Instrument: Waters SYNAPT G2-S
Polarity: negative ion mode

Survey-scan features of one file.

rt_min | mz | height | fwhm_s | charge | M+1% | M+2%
0.74 | 230.882 | 3.3e2 | 5 | - | - | -
0.77 | 166.910 | 1.5e3 | 6 | - | - | -
0.77 | 398.866 | 1.5e3 | 4 | - | - | -
0.77 | 240.910 | 1.4e3 | 6 | - | - | -
0.77 | 146.961 | 1.4e3 | 5 | - | - | -
0.77 | 330.880 | 1.3e3 | 7 | - | - | -
0.77 | 324.863 | 9.6e2 | 5 | - | - | -
0.77 | 146.939 | 9.4e2 | 4 | - | - | -
0.77 | 159.008 | 8.0e2 | 5 | - | - | -
0.77 | 466.854 | 7.7e2 | 5 | - | - | -
0.77 | 450.881 | 7.3e2 | 7 | - | - | -
0.77 | 224.938 | 7.2e2 | 7 | - | - | -
0.77 | 430.838 | 6.9e2 | 7 | - | - | -
0.77 | 255.916 | 4.1e2 | 8 | - | - | -
0.77 | 376.880 | 4.0e2 | 4 | - | - | -
0.77 | 178.933 | 4.0e2 | 5 | - | - | -
0.77 | 196.921 | 3.8e2 | 6 | - | - | -
0.77 | 102.972 | 3.6e2 | 7 | - | - | -
0.77 | 292.926 | 3.3e2 | 6 | - | - | -
0.77 | 204.018 | 3.2e2 | 5 | - | - | -
0.77 | 118.967 | 2.2e2 | 5 | - | - | -
0.79 | 218.031 | 1.5e3 | 5 | - | - | -
0.79 | 148.900 | 9.1e2 | 6 | - | - | -
0.79 | 217.035 | 7.4e2 | 5 | - | - | -
0.79 | 158.013 | 7.0e2 | 5 | - | - | -
0.79 | 226.877 | 6.5e2 | 6 | - | - | -
0.79 | 272.882 | 6.4e2 | 6 | - | - | -
0.79 | 209.910 | 6.3e2 | 6 | - | - | -
0.79 | 205.014 | 6.2e2 | 5 | - | - | -
0.79 | 253.917 | 6.1e2 | 5 | - | - | -
0.79 | 228.894 | 6.0e2 | 4 | - | - | -
0.79 | 131.014 | 5.6e2 | 5 | - | - | -
0.79 | 263.034 | 5.6e2 | 5 | - | - | -
0.79 | 89.025 | 5.5e2 | 6 | - | - | -
0.79 | 290.890 | 5.2e2 | 6 | - | - | -
0.79 | 192.908 | 4.6e2 | 5 | - | - | -
0.79 | 252.000 | 4.0e2 | 5 | - | - | -
0.79 | 165.902 | 3.7e2 | 4 | - | - | -
0.79 | 179.054 | 2.4e2 | 5 | - | - | -
0.80 | 339.867 | 1.6e3 | 4 | 1 | 25 | -
0.80 | 243.880 | 1.4e3 | 9 | - | - | -
0.80 | 287.887 | 1.0e3 | 6 | - | - | -
0.80 | 244.887 | 1.0e3 | 5 | - | - | -
0.80 | 198.954 | 7.8e2 | 4 | - | - | -
0.80 | 435.854 | 4.8e2 | 6 | - | - | -
0.80 | 305.898 | 4.3e2 | 6 | - | - | -
0.80 | 164.984 | 4.2e2 | 6 | - | - | -
0.80 | 284.268 | 3.3e2 | 6 | - | - | -
0.80 | 245.893 | 3.2e2 | 6 | - | - | -
0.82 | 214.914 | 1.3e3 | 3 | - | - | -
0.82 | 172.958 | 1.1e3 | 3 | - | - | -
0.82 | 255.233 | 1.1e3 | 6 | - | - | -
0.82 | 281.248 | 7.1e2 | 17 | - | - | -
0.82 | 279.233 | 7.1e2 | 12 | - | - | -
0.82 | 240.871 | 6.2e2 | 3 | - | - | -
0.82 | 160.893 | 4.9e2 | 8 | - | - | -
0.82 | 282.251 | 2.5e2 | 6 | - | - | -
0.85 | 298.942 | 1.4e3 | 8 | - | - | -
0.85 | 157.012 | 1.1e3 | 6 | - | - | -
0.85 | 388.911 | 7.2e2 | 5 | - | - | -
0.85 | 434.917 | 7.1e2 | 8 | - | - | -
0.85 | 360.973 | 6.5e2 | 12 | - | - | -
0.85 | 854.795 | 3.0e2 | 4 | - | - | -
0.87 | 930.819 | 1.4e3 | 5 | - | - | -
0.87 | 896.826 | 1.3e3 | 5 | - | - | -
0.87 | 290.948 | 1.2e3 | 9 | - | - | -
0.87 | 1136.768 | 1.1e3 | 5 | - | - | -
0.87 | 238.931 | 1.1e3 | 6 | - | - | -
0.87 | 292.986 | 1.0e3 | 8 | - | - | -
0.87 | 366.929 | 9.7e2 | 6 | - | - | -
0.87 | 306.919 | 9.5e2 | 12 | - | - | -
0.87 | 578.867 | 9.2e2 | 5 | - | - | -
0.87 | 510.880 | 8.8e2 | 5 | - | - | -
0.87 | 604.872 | 8.6e2 | 5 | - | - | -
0.87 | 374.906 | 7.7e2 | 5 | - | - | -
0.87 | 562.898 | 7.7e2 | 5 | - | - | -
0.87 | 442.892 | 7.4e2 | 4 | - | - | -
0.87 | 428.961 | 6.5e2 | 4 | - | - | -
0.87 | 646.855 | 6.3e2 | 5 | - | - | -
0.87 | 386.939 | 5.8e2 | 5 | - | - | -
0.87 | 1134.780 | 5.7e2 | 4 | - | - | -
0.87 | 753.834 | 5.1e2 | 4 | - | - | -
0.87 | 986.769 | 4.5e2 | 4 | - | - | -
0.87 | 798.820 | 4.5e2 | 5 | - | - | -
0.87 | 496.949 | 4.4e2 | 4 | - | - | -
0.87 | 320.924 | 4.1e2 | 4 | - | - | -
0.87 | 632.923 | 4.0e2 | 4 | - | - | -
0.87 | 308.915 | 3.9e2 | 4 | - | - | -
0.87 | 1090.766 | 3.7e2 | 4 | - | - | -
0.87 | 170.944 | 3.0e2 | 11 | - | - | -
0.89 | 456.899 | 1.5e3 | 5 | - | - | -
0.89 | 494.909 | 9.1e2 | 8 | - | - | -
0.89 | 740.839 | 6.5e2 | 4 | - | - | -
0.89 | 719.840 | 5.3e2 | 4 | - | - | -
0.89 | 782.821 | 5.1e2 | 5 | - | - | -
0.89 | 358.936 | 4.8e2 | 9 | - | - | -
0.89 | 222.961 | 4.6e2 | 9 | - | - | -
0.89 | 526.866 | 4.1e2 | 4 | - | - | -
0.89 | 891.808 | 2.9e2 | 4 | - | - | -
0.91 | 855.817 | 1.0e3 | 4 | - | - | -
0.91 | 714.842 | 6.4e2 | 5 | - | - | -
0.91 | 240.929 | 4.5e2 | 10 | - | - | -
0.91 | 254.926 | 4.2e2 | 12 | - | - | -
0.92 | 326.903 | 1.1e3 | 6 | - | - | -
0.92 | 258.916 | 1.1e3 | 6 | - | - | -
0.92 | 394.890 | 1.1e3 | 6 | - | - | -
0.92 | 654.844 | 8.8e2 | 5 | - | - | -
0.92 | 602.826 | 7.2e2 | 5 | - | - | -
0.92 | 502.895 | 2.5e2 | 10 | - | - | -
0.95 | 398.867 | 1.4e3 | 10 | - | - | -
0.95 | 440.889 | 1.3e3 | 4 | - | - | -
0.95 | 324.863 | 1.3e3 | 4 | - | - | -
0.95 | 190.928 | 1.1e3 | 8 | - | - | -
0.95 | 576.861 | 9.4e2 | 4 | - | - | -
0.95 | 158.979 | 8.0e2 | 5 | - | - | -
0.95 | 534.841 | 7.9e2 | 8 | - | - | -
0.95 | 146.938 | 6.3e2 | 5 | - | - | -
0.95 | 372.900 | 6.3e2 | 5 | - | - | -
0.95 | 102.949 | 3.8e2 | 4 | - | - | -
0.95 | 114.990 | 2.8e2 | 8 | - | - | -
0.95 | 290.889 | 2.2e2 | 8 | - | - | -
0.97 | 150.916 | 1.6e3 | 7 | - | - | -
0.97 | 166.911 | 1.4e3 | 9 | - | - | -
0.97 | 240.911 | 1.1e3 | 7 | - | - | -
0.97 | 330.880 | 1.1e3 | 105 | - | - | -
0.97 | 224.939 | 9.4e2 | 8 | - | - | -
0.97 | 148.900 | 6.7e2 | 6 | - | - | -
0.97 | 228.893 | 5.8e2 | 5 | - | - | -
0.97 | 512.852 | 4.8e2 | 3 | - | - | -
0.97 | 322.863 | 3.8e2 | 3 | - | - | -
0.99 | 314.909 | 3.1e2 | 18 | - | - | -
0.99 | 529.794 | 2.9e2 | 6 | - | - | -
1.00 | 237.870 | 4.4e2 | 5 | - | - | -
1.00 | 489.799 | 3.7e2 | 7 | - | - | -
1.00 | 618.824 | 2.9e2 | 4 | - | - | -
1.00 | 491.801 | 2.5e2 | 7 | - | - | -
1.00 | 499.787 | 2.5e2 | 6 | - | - | -
1.02 | 407.851 | 3.0e2 | 10 | - | - | -
1.02 | 261.889 | 2.9e2 | 15 | - | - | -
1.02 | 398.900 | 2.9e2 | 10 | - | - | -
1.02 | 408.859 | 2.6e2 | 8 | - | - | -
1.02 | 279.856 | 2.5e2 | 11 | - | - | -
1.04 | 289.885 | 1.3e3 | 9 | - | - | -
1.04 | 271.875 | 5.9e2 | 11 | - | - | -
1.04 | 227.883 | 2.8e2 | 10 | - | - | -
1.04 | 502.903 | 2.8e2 | 16 | - | - | -
1.04 | 286.844 | 2.6e2 | 52 | - | - | -
1.04 | 349.851 | 2.3e2 | 10 | - | - | -
1.05 | 164.897 | 4.4e2 | 8 | - | - | -
1.05 | 385.872 | 3.3e2 | 55 | - | - | -
1.05 | 176.929 | 3.0e2 | 7 | - | - | -
1.07 | 89.024 | 1.6e3 | 4 | - | - | -
1.07 | 292.986 | 1.4e3 | 4 | - | - | -
1.07 | 218.982 | 1.2e3 | 5 | - | - | -
1.07 | 360.973 | 8.6e2 | 4 | - | - | -
1.07 | 435.858 | 4.2e2 | 14 | - | - | -
1.07 | 234.871 | 3.1e2 | 24 | - | - | -
1.07 | 254.908 | 2.7e2 | 7 | - | - | -
1.09 | 161.894 | 2.2e2 | 10 | - | - | -
1.11 | 444.870 | 4.1e2 | 14 | - | - | -
1.13 | 475.836 | 3.5e2 | 49 | - | - | -
1.13 | 490.806 | 3.4e2 | 10 | - | - | -
1.13 | 390.893 | 2.9e2 | 28 | - | - | -
1.13 | 222.961 | 2.1e2 | 11 | - | - | -
1.15 | 362.850 | 3.5e2 | 26 | - | - | -
1.15 | 596.846 | 2.5e2 | 13 | - | - | -
1.17 | 398.867 | 1.2e3 | 93 | - | - | -
1.17 | 256.911 | 3.0e2 | 26 | - | - | -
1.17 | 196.904 | 2.5e2 | 29 | - | - | -
1.17 | 96.960 | 2.3e2 | 15 | - | - | -
1.19 | 340.870 | 4.9e2 | 13 | - | - | -
1.19 | 186.874 | 3.2e2 | 21 | - | - | -
1.19 | 452.878 | 3.1e2 | 13 | - | - | -
1.19 | 716.809 | 2.6e2 | 9 | - | - | -
1.19 | 308.895 | 2.6e2 | 19 | - | - | -
1.19 | 512.790 | 2.3e2 | 10 | - | - | -
1.20 | 466.852 | 5.6e2 | 15 | - | - | -
1.20 | 284.267 | 2.4e2 | 30 | - | - | -
1.20 | 570.890 | 2.2e2 | 16 | - | - | -
1.22 | 460.837 | 4.3e2 | 58 | - | - | -
1.22 | 284.931 | 4.0e2 | 5 | - | - | -
1.22 | 196.919 | 2.7e2 | 6 | - | - | -
1.22 | 490.802 | 2.3e2 | 7 | - | - | -
1.24 | 306.919 | 4.0e2 | 24 | - | - | -
1.24 | 322.866 | 3.8e2 | 13 | - | - | -
1.24 | 290.892 | 3.5e2 | 14 | - | - | -
1.24 | 376.904 | 2.8e2 | 21 | - | - | -
1.24 | 528.858 | 2.4e2 | 21 | - | - | -
1.24 | 399.868 | 2.4e2 | 19 | - | - | -
1.24 | 234.932 | 2.2e2 | 9 | - | - | -
1.25 | 161.894 | 2.4e2 | 43 | - | - | -
1.27 | 328.903 | 2.2e2 | 16 | - | - | -
1.27 | 180.913 | 2.1e2 | 22 | - | - | -
1.29 | 226.877 | 6.9e2 | 52 | - | - | -
1.29 | 634.800 | 4.5e2 | 22 | - | - | -
1.29 | 376.882 | 3.8e2 | 6 | - | - | -
1.29 | 245.896 | 2.8e2 | 35 | - | - | -
1.29 | 374.906 | 2.7e2 | 34 | - | - | -
1.29 | 521.911 | 2.3e2 | 35 | - | - | -
1.32 | 498.827 | 3.8e2 | 32 | - | - | -
